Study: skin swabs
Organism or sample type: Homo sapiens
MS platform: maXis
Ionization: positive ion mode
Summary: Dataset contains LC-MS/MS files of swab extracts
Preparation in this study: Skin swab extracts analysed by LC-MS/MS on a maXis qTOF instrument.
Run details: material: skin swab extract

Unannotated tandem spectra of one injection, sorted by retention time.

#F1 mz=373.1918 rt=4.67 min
90.067 (21), 141.087 (9), 160.976 (27), 206.824 (32), 228.150 (5), 233.179 (20), 235.091 (27), 239.085 (22), 252.229 (23), 327.190 (18), 337.226 (35), 355.273 (25), 370.408 (6), 371.167 (20), 371.199 (43), 371.245 (100)

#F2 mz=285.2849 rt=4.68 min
95.084 (2), 151.076 (3), 226.215 (3), 240.188 (3), 240.231 (100), 241.233 (7)

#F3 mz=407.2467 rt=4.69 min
91.042 (67), 128.085 (57), 139.048 (100), 140.045 (19), 150.919 (16), 163.183 (16), 195.045 (11), 211.004 (46), 239.157 (52), 243.159 (50), 254.956 (36), 255.210 (93), 270.237 (37), 279.061 (68), 342.069 (34), 353.180 (27), 353.951 (40), 388.301 (36), 389.197 (63), 389.246 (74), 391.147 (30), 405.256 (46), 405.293 (46), 405.343 (44)

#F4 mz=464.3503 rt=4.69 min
146.079 (16), 177.115 (3), 191.109 (2), 193.049 (3), 207.005 (3), 223.135 (3), 228.121 (6), 231.072 (4), 232.155 (3), 234.139 (2), 250.164 (6), 270.239 (2), 288.261 (5), 289.119 (3), 297.168 (6), 312.152 (4), 315.178 (4), 330.309 (4), 333.119 (3), 345.117 (4), 370.870 (5), 375.177 (2), 398.133 (2), 411.148 (3), 412.286 (2), 423.423 (4), 439.132 (4), 443.121 (3), 443.294 (3), 445.288 (2), 448.329 (4), 450.258 (4), 462.136 (3), 462.230 (3), 462.288 (3), 464.357 (100)

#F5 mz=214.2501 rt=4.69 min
136.036 (12), 143.993 (16), 153.061 (12), 158.065 (12), 172.946 (3), 190.969 (10), 214.250 (100)

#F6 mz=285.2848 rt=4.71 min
99.115 (7), 143.121 (7), 165.089 (6), 184.180 (6), 196.091 (4), 205.191 (8), 226.221 (6), 228.115 (5), 240.232 (76), 241.234 (23), 245.077 (12), 267.179 (4), 267.269 (6), 285.288 (100)

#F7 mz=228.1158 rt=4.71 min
145.097 (6), 165.156 (4), 181.013 (5), 200.111 (6), 200.150 (5), 212.153 (5), 217.104 (5), 228.120 (100)

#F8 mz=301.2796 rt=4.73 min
105.069 (2), 110.059 (2), 240.230 (100), 241.234 (21), 255.205 (5), 261.103 (2), 266.227 (2), 301.284 (88)

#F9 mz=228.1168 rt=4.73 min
114.974 (8), 163.942 (6), 170.984 (7), 179.000 (10), 181.947 (6), 187.118 (7), 188.961 (6), 210.124 (7), 212.175 (4), 219.065 (10), 228.120 (100)

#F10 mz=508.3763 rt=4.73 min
89.060 (4), 103.037 (5), 131.070 (7), 133.089 (6), 146.070 (6), 161.058 (5), 162.107 (4), 177.053 (8), 177.108 (4), 180.109 (5), 183.074 (5), 248.049 (4), 252.236 (4), 254.208 (4), 258.178 (5), 264.181 (6), 267.016 (6), 270.242 (4), 288.072 (5), 294.194 (11), 305.139 (4), 312.184 (4), 325.085 (4), 341.209 (4), 346.195 (7), 378.077 (5), 386.092 (4), 397.130 (5), 420.347 (5), 461.973 (6), 464.353 (4), 487.248 (5), 492.346 (11), 499.823 (6), 506.801 (4), 508.383 (100)

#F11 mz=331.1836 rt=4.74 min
148.081 (42), 167.148 (22), 171.089 (21), 176.109 (30), 185.137 (16), 186.078 (27), 186.902 (28), 189.104 (20), 193.114 (27), 201.124 (21), 203.104 (28), 203.153 (23), 203.876 (17), 204.070 (27), 208.824 (20), 215.103 (16), 219.108 (48), 221.068 (18), 225.122 (35), 225.160 (34), 227.139 (29), 241.116 (33), 243.139 (16), 243.178 (33), 248.207 (22), 257.192 (21), 271.133 (22), 285.150 (22), 285.181 (100), 285.228 (17), 286.191 (18), 289.141 (26), 293.083 (36), 314.179 (26), 329.183 (19), 331.187 (100)

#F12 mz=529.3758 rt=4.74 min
89.058 (19), 142.937 (19), 194.123 (18), 201.087 (19), 210.115 (23), 212.240 (48), 221.136 (19), 228.118 (42), 232.120 (22), 243.179 (19), 246.108 (15), 275.160 (22), 281.095 (18), 294.148 (17), 294.230 (20), 304.170 (15), 320.353 (18), 321.186 (20), 325.137 (17), 331.262 (16), 347.741 (24), 360.315 (15), 375.944 (20), 387.091 (26), 402.160 (17), 411.198 (17), 413.177 (19), 414.173 (22), 450.380 (19), 472.360 (20), 493.298 (15), 494.057 (19), 497.123 (18), 510.031 (20), 527.333 (19), 529.381 (100)

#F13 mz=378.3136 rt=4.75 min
83.048 (19), 109.130 (22), 151.070 (8), 206.146 (25), 214.217 (12), 223.150 (8), 231.137 (19), 242.245 (17), 243.205 (16), 247.056 (13), 256.275 (18), 263.160 (10), 270.245 (19), 286.075 (20), 286.272 (76), 287.062 (11), 287.276 (14), 288.271 (19), 290.077 (18), 299.249 (16), 331.193 (21), 332.305 (11), 339.193 (19), 355.025 (13), 359.214 (12), 360.307 (12), 361.321 (13), 363.187 (15), 372.099 (14), 376.247 (24), 376.307 (43), 376.345 (100)

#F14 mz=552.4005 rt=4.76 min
89.057 (5), 100.080 (6), 133.086 (24), 134.090 (5), 139.054 (5), 146.080 (12), 160.108 (6), 177.113 (5), 181.883 (5), 186.084 (5), 193.052 (5), 206.056 (5), 206.136 (6), 221.071 (5), 225.059 (6), 228.062 (6), 228.118 (11), 245.116 (5), 278.169 (6), 293.221 (6), 303.189 (5), 338.213 (9), 339.226 (9), 347.215 (6), 358.128 (7), 359.177 (5), 359.207 (5), 402.185 (8), 451.959 (6), 478.911 (8), 510.311 (7), 536.390 (10), 543.869 (6), 549.338 (6), 550.310 (7), 552.408 (100)

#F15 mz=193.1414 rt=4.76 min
83.075 (100), 84.077 (50), 96.080 (50), 110.091 (57), 124.095 (55), 131.078 (49), 135.041 (45), 193.141 (88)

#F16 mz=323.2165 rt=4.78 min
109.099 (5), 113.064 (4), 113.096 (5), 121.101 (5), 131.089 (4), 149.134 (3), 157.098 (8), 161.128 (3), 169.124 (3), 173.131 (63), 174.135 (6), 185.130 (5), 187.027 (3), 189.159 (4), 191.139 (3), 199.147 (3), 205.124 (3), 214.161 (4), 215.254 (3), 223.134 (3), 237.147 (3), 241.155 (3), 241.195 (5), 242.199 (3), 259.205 (61), 260.209 (12), 261.213 (5), 263.164 (3), 277.213 (18), 278.214 (4), 285.184 (3), 287.203 (7), 288.196 (5), 305.209 (20), 306.210 (4), 323.220 (100)

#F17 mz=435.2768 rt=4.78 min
103.075 (15), 107.082 (17), 121.044 (15), 127.112 (29), 133.084 (23), 134.085 (18), 139.048 (61), 147.064 (22), 171.111 (16), 173.132 (15), 174.128 (16), 177.163 (11), 228.121 (100), 229.114 (22), 236.197 (11), 257.108 (11), 261.113 (13), 262.244 (13), 286.268 (13), 296.186 (13), 303.170 (13), 343.698 (14), 344.277 (35), 345.223 (23), 345.279 (12), 359.096 (14), 375.210 (11), 376.238 (15), 377.217 (17), 391.290 (12), 395.181 (20), 399.179 (16), 415.334 (17), 419.336 (16), 433.270 (15), 433.760 (22)

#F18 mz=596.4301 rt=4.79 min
89.050 (54), 124.078 (82), 133.088 (43), 134.092 (46), 158.085 (55), 177.117 (69), 219.149 (39), 223.122 (43), 225.237 (40), 228.122 (62), 243.115 (38), 259.092 (44), 262.018 (40), 270.238 (38), 273.141 (48), 282.103 (38), 287.159 (53), 299.195 (48), 307.116 (63), 337.079 (48), 345.203 (40), 345.226 (39), 355.149 (56), 371.228 (42), 376.316 (42), 385.090 (100), 420.338 (57), 465.259 (40), 472.102 (41), 481.152 (42), 499.269 (62), 523.582 (61), 553.414 (42), 566.296 (42), 568.781 (61), 573.289 (39)

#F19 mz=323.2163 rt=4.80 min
113.095 (1), 121.100 (2), 141.088 (2), 157.101 (2), 161.131 (3), 171.114 (2), 173.131 (37), 174.134 (4), 179.140 (1), 185.130 (3), 191.141 (1), 219.138 (2), 225.146 (2), 231.213 (1), 241.194 (9), 259.203 (56), 260.206 (10), 261.219 (2), 277.216 (10), 278.208 (1), 287.197 (10), 288.201 (1), 303.182 (1), 305.211 (18), 306.215 (3), 323.220 (100)

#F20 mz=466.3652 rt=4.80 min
89.055 (2), 127.148 (1), 161.117 (2), 169.023 (1), 177.110 (2), 190.138 (1), 191.127 (2), 201.113 (1), 211.229 (1), 219.154 (2), 220.162 (2), 221.155 (2), 270.234 (2), 271.230 (1), 286.275 (5), 287.251 (1), 291.165 (1), 299.169 (1), 316.123 (1), 323.209 (2), 330.299 (18), 331.295 (4), 342.288 (1), 345.210 (1), 360.308 (2), 373.156 (1), 374.324 (4), 375.310 (1), 408.146 (1), 409.133 (1), 416.889 (1), 439.841 (1), 448.365 (3), 464.308 (1), 464.357 (4), 466.371 (100)

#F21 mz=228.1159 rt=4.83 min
113.965 (81), 163.939 (65), 175.106 (76), 178.997 (100), 181.156 (49), 184.076 (39), 205.097 (91), 212.263 (19)

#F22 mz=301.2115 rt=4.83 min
163.106 (30), 171.120 (26), 173.139 (23), 181.095 (25), 197.088 (37), 201.128 (34), 207.105 (28), 211.151 (32), 213.165 (23), 231.129 (29), 240.233 (100), 241.228 (32), 246.015 (35), 255.204 (28), 257.190 (26), 283.231 (26), 299.157 (27), 299.185 (27)

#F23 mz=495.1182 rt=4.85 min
100.075 (2), 125.007 (1), 129.089 (1), 176.126 (1), 177.056 (2), 190.142 (1), 212.235 (3), 220.152 (1), 225.183 (1), 238.253 (1), 240.266 (1), 242.135 (1), 254.141 (2), 254.217 (1), 272.263 (2), 291.154 (2), 294.234 (4), 300.285 (5), 318.211 (1), 344.315 (13), 345.321 (2), 347.106 (5), 352.739 (2), 362.319 (1), 388.342 (21), 389.347 (6), 398.197 (3), 408.279 (1), 432.353 (3), 464.240 (1), 476.379 (1), 492.329 (2), 492.384 (1), 492.433 (1), 493.154 (1), 495.124 (100)

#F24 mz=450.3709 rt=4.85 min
107.084 (2), 118.086 (2), 132.102 (2), 211.143 (3), 212.225 (3), 213.238 (2), 220.154 (1), 226.217 (2), 234.173 (2), 255.138 (2), 255.933 (2), 256.264 (7), 257.263 (2), 268.259 (2), 300.287 (17), 301.218 (2), 301.291 (4), 314.274 (2), 317.177 (2), 345.126 (2), 348.271 (2), 353.203 (2), 362.253 (2), 364.192 (2), 375.213 (2), 385.093 (2), 388.337 (7), 398.780 (2), 415.222 (3), 423.777 (2), 429.154 (2), 432.366 (4), 432.499 (1), 448.189 (2), 448.259 (3), 450.377 (100)

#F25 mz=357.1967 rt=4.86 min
119.085 (32), 195.099 (11), 219.126 (20), 226.215 (9), 228.121 (16), 231.118 (17), 240.229 (32), 259.229 (18), 265.214 (22), 266.125 (19), 277.217 (18), 292.230 (17), 300.065 (17), 309.201 (18), 319.121 (11), 355.261 (22), 357.199 (100)

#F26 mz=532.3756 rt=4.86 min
95.038 (6), 112.051 (7), 133.081 (5), 134.080 (6), 193.045 (8), 237.070 (5), 239.146 (8), 243.121 (12), 244.115 (5), 272.132 (7), 275.129 (7), 286.261 (6), 288.138 (8), 293.805 (5), 314.149 (6), 327.182 (9), 330.172 (5), 333.215 (5), 347.183 (5), 356.276 (5), 358.919 (5), 364.192 (51), 372.246 (5), 374.153 (8), 376.928 (8), 380.237 (5), 399.327 (6), 400.301 (17), 443.310 (7), 444.336 (18), 496.289 (5), 512.323 (6), 514.795 (8), 516.288 (6), 530.367 (7), 532.383 (100)

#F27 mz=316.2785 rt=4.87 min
84.079 (5), 97.097 (7), 105.071 (7), 107.050 (6), 109.104 (7), 135.123 (6), 149.061 (6), 149.092 (6), 157.096 (4), 163.093 (6), 163.107 (6), 176.115 (5), 185.134 (5), 190.119 (4), 199.150 (5), 201.164 (9), 226.213 (4), 229.190 (7), 245.223 (8), 250.246 (13), 253.190 (6), 256.192 (6), 257.149 (6), 260.235 (9), 262.251 (8), 270.155 (4), 271.203 (12), 272.218 (5), 275.163 (4), 278.246 (7), 280.261 (100), 281.265 (24), 298.274 (21), 299.278 (4), 314.208 (5), 316.283 (32)

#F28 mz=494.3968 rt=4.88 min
89.056 (5), 97.095 (3), 134.089 (2), 138.893 (3), 173.080 (2), 193.045 (2), 196.029 (3), 206.052 (3), 221.138 (2), 238.252 (2), 240.053 (2), 256.259 (8), 257.267 (2), 263.185 (2), 272.269 (2), 291.159 (2), 297.113 (3), 300.287 (12), 301.287 (3), 337.192 (2), 344.303 (4), 374.291 (2), 383.174 (2), 409.755 (3), 416.234 (2), 421.260 (2), 432.361 (2), 433.286 (2), 455.286 (2), 474.350 (2), 476.400 (4), 477.363 (2), 491.370 (3), 492.273 (2), 492.332 (3), 494.403 (100)

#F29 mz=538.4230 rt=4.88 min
89.060 (1), 131.065 (1), 147.116 (1), 173.119 (2), 193.122 (1), 226.105 (1), 227.221 (1), 228.120 (2), 237.079 (1), 237.105 (2), 256.260 (8), 263.169 (1), 282.254 (1), 300.287 (14), 301.286 (4), 303.227 (1), 317.145 (1), 333.176 (2), 337.215 (1), 344.316 (8), 345.318 (3), 364.228 (1), 370.168 (1), 383.243 (1), 400.074 (1), 415.263 (1), 429.133 (1), 432.353 (1), 452.388 (1), 472.186 (2), 482.192 (1), 485.354 (1), 514.839 (2), 523.061 (1), 528.142 (1), 538.428 (100)

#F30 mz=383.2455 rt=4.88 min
89.054 (18), 96.043 (22), 123.082 (19), 135.115 (8), 158.042 (87), 206.147 (16), 226.210 (9), 239.155 (17), 241.101 (15), 258.190 (18), 264.162 (11), 269.225 (12), 307.237 (19), 307.381 (3), 318.231 (8), 321.213 (9), 322.204 (16), 324.233 (79), 326.251 (13), 331.186 (12), 337.092 (8), 341.963 (14), 343.056 (16), 343.190 (13), 349.212 (15), 362.138 (11), 365.261 (10), 367.219 (24), 381.212 (31), 381.362 (9), 383.249 (100)

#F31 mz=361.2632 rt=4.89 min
212.235 (9), 226.215 (100), 227.217 (11), 361.267 (14)

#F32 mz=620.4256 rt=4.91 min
87.043 (5), 133.085 (11), 159.064 (4), 175.096 (4), 228.118 (10), 232.116 (6), 237.078 (8), 243.117 (15), 244.109 (9), 272.153 (7), 286.082 (6), 287.144 (9), 287.947 (4), 288.089 (5), 316.176 (5), 331.178 (5), 344.317 (5), 345.201 (5), 393.977 (5), 399.295 (6), 400.300 (27), 444.326 (28), 445.319 (7), 451.236 (11), 451.816 (6), 452.248 (100), 453.254 (14), 454.252 (7), 477.990 (6), 488.348 (7), 489.351 (5), 532.396 (5), 540.018 (12), 553.263 (5), 618.385 (5), 618.429 (6)

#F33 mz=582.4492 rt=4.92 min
103.060 (1), 134.084 (1), 144.075 (1), 147.103 (1), 177.112 (3), 199.122 (2), 206.058 (3), 209.134 (1), 213.235 (2), 219.114 (1), 221.112 (1), 241.173 (1), 253.096 (1), 264.180 (2), 269.138 (1), 276.154 (1), 330.740 (1), 346.199 (1), 358.227 (1), 362.071 (1), 362.731 (1), 373.704 (1), 375.179 (2), 375.216 (1), 385.095 (1), 388.344 (15), 389.338 (4), 406.759 (1), 432.363 (9), 433.376 (2), 437.232 (2), 538.404 (1), 543.339 (1), 544.205 (1), 573.384 (1), 582.456 (100)

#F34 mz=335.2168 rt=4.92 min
113.093 (11), 149.083 (7), 149.099 (7), 149.128 (8), 167.101 (9), 173.129 (18), 175.136 (7), 188.127 (24), 189.129 (46), 190.130 (9), 191.134 (18), 197.130 (13), 201.160 (13), 206.144 (10), 207.132 (10), 209.155 (9), 213.160 (12), 216.180 (8), 221.118 (7), 227.197 (7), 234.122 (7), 243.208 (9), 253.187 (15), 271.204 (64), 272.210 (7), 279.159 (11), 289.216 (10), 300.203 (9), 317.213 (64), 318.214 (16), 319.188 (9), 319.215 (8), 320.267 (7), 333.202 (8), 333.251 (28), 335.221 (100)

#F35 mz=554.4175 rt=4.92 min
103.074 (68), 128.123 (73), 131.071 (49), 133.085 (75), 190.122 (57), 191.106 (55), 193.052 (45), 228.123 (77), 229.121 (58), 265.167 (48), 283.168 (46), 285.278 (45), 300.195 (77), 314.265 (55), 317.256 (71), 352.113 (44), 354.071 (56), 359.238 (68), 374.331 (88), 398.753 (64), 411.243 (53), 418.356 (48), 432.369 (47), 467.188 (44), 487.988 (49), 493.180 (48), 506.400 (43), 512.715 (55), 513.977 (60), 524.783 (58), 529.315 (81), 535.838 (52), 536.344 (55), 547.333 (51), 552.312 (62), 552.394 (100)

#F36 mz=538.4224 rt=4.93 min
89.059 (15), 103.075 (11), 126.133 (14), 133.082 (21), 177.049 (15), 177.105 (13), 184.043 (12), 188.128 (12), 189.127 (13), 194.057 (14), 206.099 (12), 228.117 (11), 235.164 (12), 241.174 (19), 247.054 (13), 265.126 (17), 266.168 (23), 279.159 (12), 284.123 (14), 330.733 (13), 335.213 (17), 343.218 (12), 350.204 (12), 353.225 (13), 368.249 (13), 386.099 (12), 388.339 (25), 430.839 (11), 435.269 (12), 472.328 (11), 478.339 (11), 496.794 (10), 505.253 (12), 527.190 (12), 535.841 (12), 538.426 (100)

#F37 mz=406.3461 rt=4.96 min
80.963 (1), 87.045 (2), 101.063 (2), 117.087 (2), 133.085 (1), 149.058 (2), 174.107 (1), 212.238 (24), 212.270 (3), 213.240 (3), 230.144 (1), 233.168 (1), 235.938 (2), 236.177 (1), 246.200 (1), 256.261 (2), 268.121 (2), 271.247 (3), 307.098 (1), 307.971 (2), 321.202 (2), 328.988 (1), 343.264 (2), 348.133 (1), 348.998 (5), 357.171 (1), 362.287 (2), 373.271 (1), 376.305 (1), 382.160 (2), 388.325 (2), 389.307 (1), 402.316 (1), 404.232 (1), 404.339 (1), 406.351 (100)

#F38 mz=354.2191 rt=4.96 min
88.046 (25), 135.116 (37), 162.114 (37), 163.107 (47), 219.165 (31), 220.153 (38), 228.114 (67), 229.235 (38), 242.159 (19), 255.211 (100), 259.212 (34), 261.217 (23), 262.221 (32), 273.217 (40), 274.219 (48), 274.987 (16), 275.984 (12), 277.980 (33), 289.212 (66), 291.174 (18), 298.194 (17), 301.230 (28), 311.127 (37), 314.207 (40), 315.995 (7), 317.205 (26), 318.224 (37), 319.185 (25), 334.267 (35), 339.210 (35), 351.988 (76), 352.303 (22)

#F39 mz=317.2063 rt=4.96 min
95.082 (6), 103.055 (15), 107.080 (10), 141.122 (9), 159.073 (16), 159.116 (9), 161.142 (7), 163.123 (8), 175.108 (8), 179.107 (16), 185.107 (8), 197.131 (7), 211.147 (5), 213.165 (6), 215.141 (15), 225.166 (11), 229.159 (12), 230.164 (11), 243.137 (9), 253.195 (25), 255.205 (13), 261.144 (8), 268.260 (10), 271.204 (49), 272.221 (9), 273.222 (11), 275.097 (10), 289.197 (5), 298.273 (10), 299.180 (4), 299.275 (7), 300.195 (6), 301.222 (16), 315.191 (11), 315.230 (5), 317.207 (100)

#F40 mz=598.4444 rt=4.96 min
86.058 (15), 103.025 (18), 133.085 (36), 141.124 (20), 182.077 (17), 189.088 (17), 193.049 (63), 219.054 (18), 223.148 (13), 228.120 (21), 233.147 (14), 234.067 (17), 239.160 (16), 253.192 (24), 258.987 (16), 283.169 (14), 311.228 (16), 312.162 (14), 320.127 (19), 323.845 (24), 350.983 (14), 351.994 (15), 352.992 (19), 372.168 (19), 403.274 (14), 415.248 (14), 473.146 (15), 501.202 (14), 527.315 (19), 563.374 (16), 577.299 (19), 578.347 (18), 581.406 (17), 596.304 (14), 596.432 (26), 598.448 (100)
